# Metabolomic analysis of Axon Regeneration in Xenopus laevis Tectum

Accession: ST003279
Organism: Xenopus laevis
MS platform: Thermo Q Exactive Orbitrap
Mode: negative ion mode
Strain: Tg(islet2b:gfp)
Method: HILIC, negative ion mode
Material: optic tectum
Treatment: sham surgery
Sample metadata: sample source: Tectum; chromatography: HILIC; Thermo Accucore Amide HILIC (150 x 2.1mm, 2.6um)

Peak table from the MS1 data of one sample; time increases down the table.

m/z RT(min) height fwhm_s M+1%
228.9028 9.56 2.3e3 6 -
330.9640 9.56 2.1e3 13 -
87.7330 9.56 1.4e3 23 -
208.0644 9.57 2.7e4 4 -
132.8669 9.57 1.7e4 4 -
170.8702 9.57 1.5e4 4 -
248.9606 9.57 1.5e4 4 -
158.8460 9.57 1.5e4 17 -
127.0003 9.57 1.1e4 4 -
174.9555 9.57 1.1e4 22 -
210.0614 9.57 9.0e3 12 -
226.9658 9.57 8.4e3 4 -
172.9935 9.57 7.8e3 4 -
119.0339 9.57 7.6e3 5 -
180.8991 9.57 7.2e3 5 -
148.9489 9.57 5.6e3 15 -
316.9482 9.57 4.8e3 6 -
194.9883 9.57 4.6e3 12 -
264.9347 9.57 3.5e3 12 -
129.9748 9.57 3.3e3 4 -
168.8355 9.57 2.9e3 3 -
210.9314 9.57 2.7e3 3 -
136.8613 9.57 1.7e3 6 -
247.8905 9.57 1.4e3 8 -
158.9778 9.59 2.7e4 4 -
80.9736 9.59 1.3e4 6 -
102.9556 9.66 1.6e4 5 -
104.9527 9.66 6.1e3 10 -
159.9786 9.66 4.5e3 12 -
789.6231 9.66 1.6e3 10 -
105.0182 9.70 2.2e4 9 -
190.9280 9.70 1.6e4 8 -
170.8702 9.70 1.4e4 6 -
170.9436 9.70 9.8e3 12 -
421.2272 9.70 8.6e3 15 -
189.9311 9.70 5.3e3 12 -
140.9852 9.70 3.3e3 15 -
137.0082 9.70 2.4e3 6 -
257.9192 9.70 2.1e3 6 -
789.6127 9.70 1.5e3 19 -
180.9725 9.80 3.2e4 4 -
102.9556 9.80 2.5e4 8 -
248.9606 9.80 1.1e4 5 -
158.9903 9.85 2.9e3 10 -
87.7320 9.85 1.9e3 5 -
180.9724 9.87 2.0e4 4 -
789.5817 9.89 1.6e3 20 -
87.7325 9.92 1.5e3 9 -
789.5950 9.94 1.9e3 13 -
91.0024 10.06 2.0e4 4 -
91.0024 10.13 2.1e4 6 -
80.9732 10.22 3.7e3 5 -
158.9903 10.22 2.0e3 9 -
87.7360 10.22 1.9e3 4 -
208.0644 10.25 2.8e4 7 -
119.0339 10.25 1.2e4 6 -
127.0003 10.25 1.2e4 5 -
248.9606 10.25 1.1e4 4 -
112.9845 10.34 1.6e4 10 -
172.0873 10.34 5.3e3 5 -
87.7339 10.38 1.4e3 42 -
188.9712 10.46 3.9e4 5 -
208.0644 10.46 3.4e4 7 -
180.9725 10.46 2.8e4 5 -
128.9586 10.46 1.3e4 8 -
248.9606 10.46 8.8e3 9 -
789.5873 10.48 1.7e3 41 -
119.0339 10.50 1.4e4 6 -
158.9903 10.50 3.0e3 9 -
87.7306 10.53 1.6e3 31 -
188.9712 10.59 2.2e4 7 -
242.9436 10.64 2.1e4 9 -
190.9280 10.64 1.4e4 8 -
324.9470 10.64 5.1e3 6 -
316.9482 10.64 3.8e3 16 -
180.9725 10.67 2.9e4 5 -
421.2272 10.67 1.8e4 10 -
119.0339 10.67 1.8e4 4 -
127.0003 10.67 1.6e4 8 -
128.9586 10.67 1.2e4 6 -
87.7331 10.67 1.7e3 9 -
87.7297 10.74 1.4e3 20 -
208.0644 10.81 4.0e4 8 -
127.0003 10.81 1.7e4 10 -
128.9586 10.81 1.2e4 10 -
194.9883 10.81 5.4e3 19 -
265.1483 10.81 4.3e3 19 -
158.9903 10.81 3.4e3 14 -
264.9348 10.81 2.0e3 13 -
82.9707 10.85 3.8e4 7 -
102.9557 10.85 2.7e4 7 -
180.9725 10.85 2.6e4 8 -
119.0340 10.85 2.0e4 4 -
242.9436 10.85 1.9e4 15 -
94.9894 10.85 1.5e4 7 -
256.9595 10.85 1.3e4 30 -
210.0615 10.85 1.1e4 22 -
248.9607 10.85 8.1e3 9 -
172.8673 10.85 7.9e3 18 -
218.0933 10.85 7.2e3 22 -
235.0837 10.85 7.0e3 18 -
107.9928 10.85 6.6e3 7 -
324.9471 10.85 4.0e3 10 -
196.9467 10.85 2.7e3 8 -
344.9796 10.85 2.2e3 7 -
789.5533 10.86 1.7e3 18 -
244.9856 10.90 2.2e3 16 -
789.5729 10.90 1.8e3 15 -
180.9725 10.97 2.5e4 4 -
87.7306 10.99 1.6e3 25 -
422.2307 11.02 3.5e3 9 -
188.9713 11.06 3.8e4 6 -
180.9725 11.06 1.8e4 4 -
127.0003 11.06 1.5e4 4 -
134.8645 11.06 1.1e4 22 -
248.9607 11.06 8.2e3 9 -
789.5028 11.11 1.4e3 13 -
82.9707 11.21 3.0e4 8 -
132.8669 11.27 2.6e4 5 -
180.9725 11.27 2.5e4 8 -
242.9436 11.27 2.2e4 7 -
127.0003 11.27 2.1e4 8 -
421.2273 11.27 1.8e4 13 -
134.8640 11.27 1.6e4 6 -
210.0615 11.27 1.6e4 5 -
190.9281 11.27 1.4e4 5 -
128.9586 11.27 1.4e4 7 -
204.9438 11.27 1.2e4 5 -
158.9778 11.27 8.1e3 7 -
248.9606 11.27 6.4e3 10 -
194.9883 11.27 5.8e3 8 -
324.9471 11.27 5.1e3 7 -
158.9903 11.27 3.6e3 8 -
338.9627 11.27 2.7e3 5 -
262.9765 11.27 2.6e3 14 -
236.0961 11.27 2.2e3 4 -
344.9795 11.27 2.0e3 5 -
244.9855 11.27 1.8e3 10 -
789.5333 11.27 1.6e3 42 -
789.5469 11.28 1.4e3 32 -
119.0340 11.30 2.4e4 10 -
87.7277 11.30 1.7e3 13 -
91.0023 11.34 1.2e4 4 -
172.0874 11.37 3.7e4 4 -
180.9725 11.37 1.8e4 4 -
248.9607 11.37 6.8e3 4 -
87.7263 11.37 1.5e3 30 -
208.0644 11.46 1.8e4 5 -
180.9725 11.46 1.1e4 4 -
105.0181 11.53 2.7e4 4 -
82.9529 11.56 2.4e4 5 -
82.9707 11.56 2.1e4 4 -
180.9724 11.56 1.3e4 4 -
119.0339 11.56 1.1e4 4 -
84.9499 11.56 7.3e3 5 -
92.9268 11.56 3.8e3 5 -
208.9343 11.58 3.8e4 4 -
132.8669 11.58 3.7e4 4 -
188.9713 11.58 2.2e4 4 -
158.8460 11.58 2.1e4 4 -
161.8416 11.58 2.1e4 4 -
210.0614 11.58 2.0e4 4 -
127.0003 11.58 1.6e4 4 -
134.8651 11.58 1.6e4 4 -
164.9266 11.58 1.5e4 4 -
256.0497 11.58 1.5e4 4 -
197.8075 11.58 1.5e4 5 -
210.9314 11.58 1.4e4 4 -
170.8326 11.58 1.4e4 4 -
235.0836 11.58 1.2e4 5 -
195.8105 11.58 1.2e4 6 -
159.8444 11.58 1.1e4 4 -
242.9436 11.58 1.1e4 5 -
136.8622 11.58 1.1e4 4 -
128.9586 11.58 1.0e4 5 -
218.0933 11.58 9.4e3 5 -
248.9606 11.58 8.7e3 5 -
170.8702 11.58 7.8e3 4 -
170.9436 11.58 7.7e3 4 -
256.9595 11.58 7.0e3 4 -
189.9311 11.58 7.0e3 3 -
172.8296 11.58 6.3e3 7 -
202.9871 11.58 6.1e3 4 -
190.9280 11.58 5.9e3 3 -
204.9438 11.58 5.9e3 8 -
421.2272 11.58 5.8e3 5 -
166.9237 11.58 5.6e3 3 -
172.8672 11.58 5.6e3 3 -
105.9593 11.58 5.6e3 3 -
119.9459 11.58 5.3e3 4 -
169.8733 11.58 4.7e3 3 -
130.9563 11.58 4.4e3 6 -
232.9147 11.58 4.3e3 7 -
258.0468 11.58 4.2e3 5 -
140.9852 11.58 4.2e3 5 -
203.9468 11.58 3.7e3 3 -
154.8977 11.58 3.4e3 7 -
262.9765 11.58 3.2e3 6 -
286.0813 11.58 3.2e3 4 -
316.9481 11.58 3.1e3 6 -
146.9651 11.58 3.0e3 4 -
196.9466 11.58 2.9e3 5 -
135.9701 11.58 2.7e3 3 -
344.9795 11.58 2.7e3 12 -
789.5004 11.58 1.8e3 8 -
132.8667 11.70 1.6e4 6 -
134.8639 11.70 1.2e4 4 -
187.8602 11.70 6.5e3 7 -
158.8459 11.72 3.4e4 4 -
174.9555 11.72 3.0e4 4 -
80.9736 11.72 2.7e4 4 -
161.8415 11.72 2.5e4 3 -
208.9343 11.72 2.5e4 4 -
105.0182 11.72 1.9e4 4 -
210.0615 11.72 1.6e4 8 -
159.8444 11.72 1.6e4 3 -
127.0003 11.72 1.5e4 4 -
128.9586 11.72 1.2e4 4 -
188.9712 11.72 1.2e4 4 -
248.9606 11.72 1.1e4 4 -
210.9313 11.72 9.4e3 5 -
119.0339 11.72 8.9e3 4 -
102.9557 11.72 8.7e3 4 -
170.8326 11.72 7.9e3 8 -
82.9707 11.72 7.5e3 6 -
92.0058 11.72 7.4e3 5 -
170.9435 11.72 7.2e3 4 -
140.9119 11.72 6.3e3 8 -
167.9310 11.72 5.6e3 7 -
242.9436 11.72 5.1e3 7 -
256.9196 11.72 5.1e3 5 -
172.8672 11.72 5.0e3 9 -
92.9268 11.72 5.0e3 6 -
119.9459 11.72 4.9e3 8 -
172.8295 11.72 4.7e3 5 -
168.8356 11.72 4.7e3 7 -
104.9527 11.72 4.6e3 8 -
105.9593 11.72 4.4e3 7 -
286.9123 11.72 4.1e3 7 -
262.9764 11.72 4.1e3 4 -
135.9701 11.72 4.0e3 7 -
316.9481 11.72 4.0e3 5 -
130.9564 11.72 3.8e3 7 -
194.9883 11.72 3.8e3 7 -
169.8733 11.72 3.7e3 6 -
421.2270 11.72 3.7e3 7 -
129.9748 11.72 3.6e3 7 -
140.9852 11.72 3.6e3 8 -
142.9089 11.72 3.5e3 6 -
180.8991 11.72 3.4e3 9 -
166.9237 11.72 3.4e3 8 -
178.9425 11.72 3.3e3 6 -
330.9639 11.72 3.3e3 5 -
189.9311 11.72 3.2e3 5 -
256.9594 11.72 3.1e3 7 -
214.1348 11.72 3.1e3 8 -
384.9357 11.72 3.0e3 4 -
258.9164 11.72 2.9e3 8 -
150.9407 11.72 2.9e3 5 -
196.9466 11.72 2.9e3 5 -
238.9316 11.72 2.9e3 6 -
94.9239 11.72 2.7e3 5 -
209.9339 11.72 2.7e3 6 -
146.9651 11.72 2.5e3 6 -
264.9348 11.72 2.3e3 8 -
179.9021 11.72 2.3e3 7 -
171.8703 11.72 2.0e3 6 -
228.9941 11.72 2.0e3 8 -
186.8636 11.72 1.7e3 7 -
202.9870 11.72 1.5e3 7 -
256.0497 11.77 3.4e4 4 -
257.8195 11.77 2.6e4 4 -
255.8223 11.77 2.6e4 4 -
134.8641 11.77 2.5e4 7 -
235.0836 11.77 1.9e4 8 -
163.8388 11.77 1.6e4 3 -
189.8576 11.77 1.3e4 6 -
136.8622 11.77 1.3e4 4 -
218.0933 11.77 1.1e4 7 -
258.0468 11.77 1.1e4 4 -
201.8017 11.77 1.1e4 4 -
259.8165 11.77 1.0e4 4 -
193.8151 11.77 6.8e3 8 -
170.8702 11.77 6.8e3 9 -
209.0678 11.77 6.4e3 7 -
190.9280 11.77 5.8e3 6 -
286.0813 11.77 3.8e3 8 -
154.8977 11.77 3.7e3 8 -
232.9146 11.77 3.5e3 8 -
148.0066 11.77 2.9e3 6 -
186.1032 11.77 2.7e3 6 -
152.8829 11.77 2.4e3 6 -
150.8858 11.77 2.3e3 6 -
156.8948 11.77 2.3e3 8 -
211.0649 11.77 2.0e3 6 -
200.1189 11.77 2.0e3 8 -
158.9903 11.79 3.8e3 12 -
92.0058 11.93 3.2e4 4 -
119.0340 11.93 2.6e4 4 -
134.8640 11.93 2.2e4 6 -
94.9894 11.93 1.6e4 10 -
93.0067 11.93 1.1e4 6 -
107.9927 11.93 1.1e4 4 -
92.9268 11.93 1.1e4 5 -
789.5751 11.93 2.0e3 8 -
174.9555 11.95 2.4e4 4 -
188.8970 11.95 3.5e3 5 -
134.8645 11.96 2.6e4 4 -
286.0813 11.96 7.8e3 4 -
126.9349 11.96 2.6e3 6 -
248.8872 11.96 2.0e3 6 -
87.7316 11.96 2.0e3 27 -
146.9651 11.96 1.8e3 5 -
172.9935 11.96 1.7e3 7 -
157.8706 11.96 1.4e3 5 -
82.9707 12.00 3.9e4 4 -
189.8576 12.00 3.8e4 6 -
166.8325 12.00 3.7e4 6 -
255.8223 12.00 3.5e4 7 -
201.8017 12.00 3.4e4 6 -
180.9725 12.00 3.3e4 7 -
102.9557 12.00 3.2e4 4 -
257.8194 12.00 3.0e4 7 -
134.8651 12.00 2.8e4 4 -
119.0339 12.00 2.5e4 4 -
136.8622 12.00 2.3e4 6 -
188.9713 12.00 1.9e4 7 -
127.0003 12.00 1.9e4 7 -
170.8702 12.00 1.8e4 6 -
93.0067 12.00 1.7e4 4 -
193.8151 12.00 1.7e4 6 -
92.9268 12.00 1.7e4 4 -
190.9280 12.00 1.5e4 6 -
107.9928 12.00 1.5e4 4 -
207.8364 12.00 1.4e4 7 -
219.8552 12.00 1.4e4 4 -
208.9343 12.00 1.3e4 9 -
164.9266 12.00 1.3e4 7 -
204.9438 12.00 1.3e4 5 -
248.9606 12.00 1.2e4 9 -
259.8165 12.00 1.1e4 7 -
221.8522 12.00 1.1e4 7 -
381.1605 12.00 1.1e4 9 24
94.9239 12.00 1.1e4 4 -
159.8444 12.00 1.0e4 6 -
172.8673 12.00 1.0e4 10 -
104.9527 12.00 1.0e4 5 -
214.1347 12.00 9.9e3 4 -
180.8991 12.00 9.7e3 7 -
170.9436 12.00 9.3e3 7 -
135.9701 12.00 8.9e3 6 -
186.1031 12.00 8.5e3 4 -
140.9119 12.00 7.9e3 6 -
155.8734 12.00 7.4e3 6 -
184.8860 12.00 7.3e3 5 -
194.9883 12.00 7.3e3 8 -
154.8977 12.00 7.1e3 4 -
148.0066 12.00 7.0e3 6 -
200.1190 12.00 7.0e3 7 -
136.8610 12.00 6.9e3 9 -
142.9089 12.00 6.8e3 7 -
165.8359 12.00 6.4e3 8 -
167.9310 12.00 6.3e3 7 -
119.9460 12.00 6.3e3 9 -
256.9594 12.00 6.0e3 5 -
232.9147 12.00 5.8e3 4 -
242.9436 12.00 5.8e3 7 -
178.9424 12.00 5.7e3 7 -
137.0083 12.00 5.6e3 5 -
129.9748 12.00 5.5e3 7 -
210.9314 12.00 5.4e3 5 -
189.9311 12.00 5.4e3 6 -
166.9236 12.00 5.2e3 7 -
262.9764 12.00 5.2e3 7 -
150.9408 12.00 5.1e3 6 -
186.8830 12.00 5.0e3 4 -
228.9940 12.00 4.7e3 7 -
194.9149 12.00 4.4e3 6 -
264.9347 12.00 4.3e3 8 -
250.1118 12.00 4.1e3 8 -
170.8326 12.00 4.0e3 10 -
172.9406 12.00 4.0e3 8 -
173.0844 12.00 3.9e3 7 -
316.9483 12.00 3.8e3 9 -
236.0960 12.00 3.7e3 7 -
150.8858 12.00 3.6e3 8 -
190.8941 12.00 3.5e3 6 -
179.9022 12.00 3.5e3 8 -
177.8442 12.00 3.3e3 8 -
121.9430 12.00 3.2e3 4 -
185.8652 12.00 3.0e3 5 -
138.8592 12.00 3.0e3 6 -
206.0125 12.00 3.0e3 9 -
231.0710 12.00 3.0e3 5 -
238.9318 12.00 2.9e3 9 -
157.8717 12.00 2.9e3 6 -
298.0968 12.00 2.9e3 6 -
330.9641 12.00 2.7e3 12 -
162.9118 12.00 2.7e3 8 -
169.8733 12.00 2.6e3 5 -
